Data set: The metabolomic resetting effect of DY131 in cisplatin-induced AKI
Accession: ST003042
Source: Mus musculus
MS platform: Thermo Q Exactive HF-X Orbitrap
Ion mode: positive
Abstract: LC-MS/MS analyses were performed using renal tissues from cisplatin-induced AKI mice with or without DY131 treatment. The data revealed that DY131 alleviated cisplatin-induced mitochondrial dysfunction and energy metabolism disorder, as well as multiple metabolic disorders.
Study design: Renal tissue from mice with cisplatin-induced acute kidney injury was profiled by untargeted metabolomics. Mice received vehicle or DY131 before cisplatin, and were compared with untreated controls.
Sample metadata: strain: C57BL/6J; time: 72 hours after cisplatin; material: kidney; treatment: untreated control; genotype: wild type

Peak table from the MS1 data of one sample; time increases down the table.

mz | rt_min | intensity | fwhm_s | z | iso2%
142.1 | 2.92 | 9.9e4 | 7 | - | -
207.1 | 2.92 | 7.3e4 | 5 | - | -
690.5 | 2.93 | 2.0e5 | 4 | - | -
171.1 | 2.93 | 1.5e5 | 5 | - | -
508.8 | 2.93 | 1.5e5 | 6 | - | -
384.1 | 2.93 | 1.5e5 | 6 | - | -
288.3 | 2.93 | 1.5e5 | 6 | - | -
820.6 | 2.93 | 1.3e5 | 7 | - | -
509.3 | 2.93 | 7.7e4 | 6 | - | -
167.1 | 2.95 | 2.7e5 | 6 | - | -
86.0 | 2.95 | 2.6e5 | 13 | - | -
678.5 | 2.95 | 1.5e5 | 4 | - | -
151.1 | 2.95 | 1.4e5 | 4 | - | -
201.0 | 2.95 | 1.2e5 | 8 | - | -
188.1 | 2.95 | 1.0e5 | 5 | - | -
209.1 | 2.95 | 6.4e4 | 6 | - | -
199.0 | 2.96 | 2.4e5 | 31 | - | -
211.1 | 2.96 | 2.2e5 | 6 | - | -
124.1 | 2.96 | 1.5e5 | 6 | - | -
150.1 | 2.96 | 1.4e5 | 9 | - | -
74.1 | 2.96 | 1.3e5 | 8 | - | -
255.1 | 2.96 | 1.2e5 | 6 | - | -
196.0 | 2.96 | 9.5e4 | 4 | - | -
194.2 | 2.96 | 9.1e4 | 4 | - | -
279.1 | 2.96 | 7.8e4 | 4 | - | -
164.1 | 2.96 | 5.4e4 | 4 | - | -
99.1 | 2.98 | 2.8e5 | 11 | - | -
206.1 | 2.98 | 2.6e5 | 7 | - | -
285.1 | 2.98 | 2.5e5 | 6 | - | -
126.1 | 2.98 | 2.2e5 | 12 | - | -
140.0 | 2.98 | 1.8e5 | 12 | - | -
127.1 | 2.98 | 1.0e5 | 5 | - | -
141.1 | 2.98 | 7.5e4 | 4 | - | -
303.1 | 2.99 | 9.6e4 | 4 | - | -
143.1 | 2.99 | 9.1e4 | 4 | - | -
298.1 | 2.99 | 9.0e4 | 4 | - | -
80.1 | 2.99 | 6.0e4 | 4 | - | -
185.1 | 2.99 | 5.6e4 | 4 | - | -
154.1 | 3.01 | 2.6e5 | 4 | - | -
286.1 | 3.01 | 1.7e5 | 4 | - | -
